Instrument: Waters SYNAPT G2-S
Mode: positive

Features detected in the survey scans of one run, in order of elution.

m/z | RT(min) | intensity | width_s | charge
219.052 | 4.81 | 4.5e2 | 4 | -
169.905 | 4.81 | 1.5e2 | 5 | -
597.671 | 4.81 | 1.3e2 | 4 | -
124.955 | 4.81 | 1.2e2 | 9 | -
165.910 | 4.81 | 1.9e2 | 8 | -
130.007 | 4.81 | 1.2e2 | 6 | -
218.925 | 4.82 | 3.2e2 | 6 | -
218.106 | 4.82 | 3.4e2 | 4 | -
122.059 | 4.82 | 1.2e2 | 5 | -
429.039 | 4.83 | 2.0e2 | 5 | -
261.126 | 4.83 | 1.8e2 | 4 | -
688.146 | 4.83 | 1.6e2 | 6 | -
97.028 | 4.83 | 1.3e2 | 2 | -
273.894 | 4.83 | 2.5e2 | 1 | -
526.953 | 4.83 | 2.5e2 | 1 | -
187.922 | 4.83 | 2.5e2 | 8 | -
413.262 | 4.83 | 1.7e2 | 2 | -
247.891 | 4.83 | 1.7e2 | 3 | -
262.855 | 4.83 | 1.6e2 | 7 | -
210.934 | 4.83 | 1.4e2 | 2 | -
92.966 | 4.83 | 1.2e2 | 5 | -
186.898 | 4.83 | 8.6e1 | 2 | -
135.991 | 4.84 | 1.3e2 | 4 | -
130.064 | 4.84 | 1.1e2 | 2 | -
105.954 | 4.84 | 7.8e1 | 2 | -
229.984 | 4.85 | 2.2e2 | 2 | -
319.948 | 4.85 | 1.3e2 | 5 | -
193.907 | 4.85 | 1.1e2 | 4 | -
347.811 | 4.85 | 1.1e2 | 7 | -
181.926 | 4.85 | 1.1e2 | 1 | -
191.939 | 4.85 | 5.5e2 | 3 | -
173.080 | 4.85 | 1.9e2 | 3 | -
103.955 | 4.85 | 1.7e2 | 5 | -
234.861 | 4.85 | 1.5e2 | 2 | -
169.016 | 4.85 | 1.3e2 | 2 | -
195.929 | 4.85 | 1.2e2 | 9 | -
182.959 | 4.85 | 2.5e2 | 9 | -
143.958 | 4.85 | 2.5e2 | 2 | -
149.022 | 4.85 | 2.4e2 | 6 | -
261.129 | 4.85 | 2.2e2 | 2 | -
217.858 | 4.85 | 2.2e2 | 8 | -
410.965 | 4.85 | 1.1e2 | 3 | -
215.971 | 4.85 | 9.2e1 | 3 | -
188.936 | 4.85 | 7.6e1 | 6 | -
145.927 | 4.86 | 3.7e2 | 1 | -
304.888 | 4.86 | 1.3e2 | 2 | -
200.141 | 4.86 | 1.3e2 | 2 | -
132.003 | 4.86 | 1.0e2 | 8 | -
407.962 | 4.87 | 4.8e2 | 3 | -
156.041 | 4.87 | 3.2e2 | 3 | -
150.913 | 4.87 | 1.5e2 | 3 | -
197.126 | 4.87 | 1.5e2 | 4 | -
90.976 | 4.87 | 1.1e2 | 3 | -
341.413 | 4.87 | 9.8e1 | 2 | -
114.969 | 4.88 | 2.9e2 | 4 | -
230.887 | 4.88 | 5.5e2 | 14 | -
247.887 | 4.88 | 2.6e2 | 1 | -
277.443 | 4.88 | 2.4e2 | 3 | -
279.863 | 4.88 | 1.4e2 | 2 | -
167.915 | 4.88 | 4.4e2 | 6 | -
156.962 | 4.88 | 3.8e2 | 1 | -
233.076 | 4.88 | 3.2e2 | 2 | -
223.904 | 4.88 | 2.2e2 | 4 | -
226.014 | 4.88 | 2.2e2 | 9 | -
156.959 | 4.88 | 2.0e2 | 5 | -
192.940 | 4.88 | 1.8e2 | 3 | -
165.911 | 4.88 | 1.8e2 | 5 | -
124.956 | 4.88 | 1.3e2 | 2 | -
145.034 | 4.88 | 1.1e2 | 5 | -
429.033 | 4.89 | 2.1e2 | 5 | -
128.971 | 4.89 | 1.6e2 | 4 | -
408.967 | 4.89 | 1.3e2 | 3 | -
87.944 | 4.89 | 8.5e1 | 2 | -
218.105 | 4.89 | 2.7e2 | 4 | -
94.965 | 4.89 | 2.3e2 | 2 | -
97.960 | 4.89 | 1.3e2 | 6 | -
195.120 | 4.89 | 3.0e2 | 3 | -
177.126 | 4.89 | 1.4e2 | 2 | -
219.107 | 4.89 | 1.0e2 | 2 | -
151.921 | 4.90 | 2.1e2 | 2 | -
118.085 | 4.90 | 2.1e2 | 1 | -
186.899 | 4.90 | 1.8e2 | 5 | -
171.149 | 4.90 | 1.7e2 | 4 | -
115.006 | 4.90 | 1.0e2 | 2 | -
246.860 | 4.90 | 3.3e2 | 3 | -
624.625 | 4.90 | 2.6e2 | 4 | 2
219.896 | 4.90 | 2.2e2 | 1 | -
146.980 | 4.90 | 1.3e2 | 1 | -
234.859 | 4.90 | 8.2e1 | 2 | -
218.926 | 4.91 | 4.0e2 | 3 | -
130.007 | 4.91 | 1.4e2 | 1 | -
392.810 | 4.91 | 1.3e2 | 2 | -
305.958 | 4.91 | 3.8e2 | 2 | -
139.961 | 4.91 | 1.8e2 | 2 | -
229.985 | 4.91 | 1.7e2 | 3 | -
142.958 | 4.91 | 1.2e2 | 3 | -
268.905 | 4.92 | 2.1e2 | 2 | -
181.985 | 4.92 | 1.4e2 | 9 | -
97.028 | 4.92 | 1.3e2 | 3 | -
209.978 | 4.92 | 1.1e2 | 4 | -
245.891 | 4.92 | 8.4e1 | 2 | -
164.056 | 4.92 | 7.4e1 | 1 | -
201.887 | 4.92 | 3.1e2 | 5 | -
138.962 | 4.92 | 2.4e2 | 6 | -
173.048 | 4.92 | 1.8e2 | 8 | -
192.937 | 4.92 | 1.8e2 | 7 | -
263.863 | 4.92 | 1.3e2 | 1 | -
149.906 | 4.92 | 1.2e2 | 2 | -
104.008 | 4.92 | 5.7e2 | 2 | -
597.672 | 4.92 | 2.0e2 | 7 | -
290.431 | 4.92 | 1.3e2 | 3 | -
215.968 | 4.93 | 1.9e2 | 6 | -
194.116 | 4.94 | 4.9e2 | 3 | -
101.964 | 4.94 | 1.8e2 | 3 | -
285.439 | 4.94 | 1.6e2 | 3 | -
138.971 | 4.94 | 1.3e2 | 9 | -
128.970 | 4.94 | 1.3e2 | 2 | -
318.952 | 4.94 | 1.6e2 | 3 | -
162.938 | 4.94 | 1.2e2 | 3 | -
306.454 | 4.94 | 8.7e1 | 3 | -
223.459 | 4.94 | 2.6e2 | 1 | -
71.929 | 4.94 | 2.3e2 | 3 | -
149.022 | 4.94 | 2.1e2 | 3 | -
688.145 | 4.94 | 2.0e2 | 3 | -
191.141 | 4.94 | 1.1e2 | 5 | -
605.272 | 4.94 | 1.0e2 | 4 | -
167.917 | 4.95 | 3.0e2 | 3 | -
264.898 | 4.95 | 8.5e1 | 2 | -
223.904 | 4.95 | 2.9e2 | 2 | -
182.962 | 4.96 | 3.1e2 | 3 | -
156.040 | 4.96 | 2.7e2 | 4 | -
110.960 | 4.96 | 2.2e2 | 4 | -
114.969 | 4.96 | 2.0e2 | 5 | -
170.094 | 4.96 | 1.3e2 | 3 | -
168.953 | 4.96 | 1.2e2 | 3 | -
166.957 | 4.97 | 2.2e2 | 4 | -
309.931 | 4.97 | 8.0e1 | 3 | -
348.068 | 4.97 | 2.9e2 | 2 | -
109.969 | 4.98 | 1.8e2 | 5 | -
429.037 | 4.98 | 1.7e2 | 2 | -
188.936 | 4.98 | 1.6e2 | 5 | -
173.868 | 4.98 | 1.2e2 | 2 | -
218.106 | 4.98 | 2.5e2 | 4 | -
688.154 | 4.98 | 1.7e2 | 1 | -
301.067 | 4.98 | 1.3e2 | 1 | -
187.124 | 4.98 | 1.1e2 | 1 | -
102.012 | 4.98 | 3.7e2 | 8 | -
144.981 | 4.98 | 1.9e2 | 3 | -
140.960 | 4.98 | 1.5e2 | 4 | -
179.988 | 4.98 | 1.3e2 | 2 | -
98.984 | 4.98 | 1.2e2 | 7 | -
319.950 | 4.99 | 3.3e2 | 4 | -
183.111 | 4.99 | 2.8e2 | 7 | -
248.859 | 4.99 | 1.6e2 | 3 | -
169.906 | 4.99 | 1.5e2 | 1 | -
790.336 | 4.99 | 1.3e2 | 5 | -
140.991 | 4.99 | 1.5e2 | 3 | -
199.178 | 4.99 | 1.3e2 | 1 | -
115.006 | 4.99 | 9.1e1 | 4 | -
111.968 | 4.99 | 2.6e2 | 4 | -
116.975 | 5.00 | 2.2e2 | 5 | -
140.996 | 5.00 | 1.4e2 | 5 | -
214.915 | 5.00 | 4.5e2 | 5 | -
171.148 | 5.00 | 3.0e2 | 4 | -
408.972 | 5.00 | 2.2e2 | 2 | -
115.964 | 5.02 | 2.8e2 | 4 | -
141.984 | 5.02 | 2.2e2 | 5 | -
103.956 | 5.02 | 2.1e2 | 3 | -
275.889 | 5.02 | 2.0e2 | 2 | -
624.121 | 5.02 | 1.9e2 | 3 | -
197.126 | 5.02 | 1.8e2 | 4 | -
191.930 | 5.02 | 1.6e2 | 6 | -
80.945 | 5.02 | 1.6e2 | 4 | -
181.986 | 5.02 | 1.5e2 | 4 | -
307.863 | 5.02 | 1.4e2 | 3 | -
371.538 | 5.02 | 1.2e2 | 3 | -
143.957 | 5.02 | 9.5e1 | 3 | -
141.934 | 5.02 | 7.2e1 | 3 | -
258.884 | 5.03 | 3.8e2 | 4 | -
193.904 | 5.03 | 1.8e2 | 4 | -
185.920 | 5.03 | 1.5e2 | 3 | -
110.961 | 5.03 | 8.8e1 | 3 | -
193.928 | 5.04 | 5.5e2 | 5 | -
184.883 | 5.04 | 2.1e2 | 4 | -
224.490 | 5.04 | 1.5e2 | 4 | -
219.896 | 5.04 | 1.3e2 | 7 | -
191.939 | 5.05 | 4.2e2 | 4 | -
305.953 | 5.05 | 3.3e2 | 2 | -
247.893 | 5.05 | 1.3e2 | 2 | -
363.550 | 5.05 | 1.1e2 | 2 | -
100.956 | 5.05 | 4.0e2 | 4 | -
101.964 | 5.05 | 1.2e2 | 4 | -
145.034 | 5.05 | 2.6e2 | 3 | -
135.991 | 5.05 | 2.0e2 | 3 | -
347.814 | 5.05 | 1.7e2 | 8 | -
224.458 | 5.05 | 1.5e2 | 2 | -
246.859 | 5.05 | 2.5e2 | 3 | -
207.983 | 5.05 | 2.0e2 | 2 | -
790.335 | 5.05 | 1.8e2 | 3 | -
139.962 | 5.05 | 1.6e2 | 3 | -
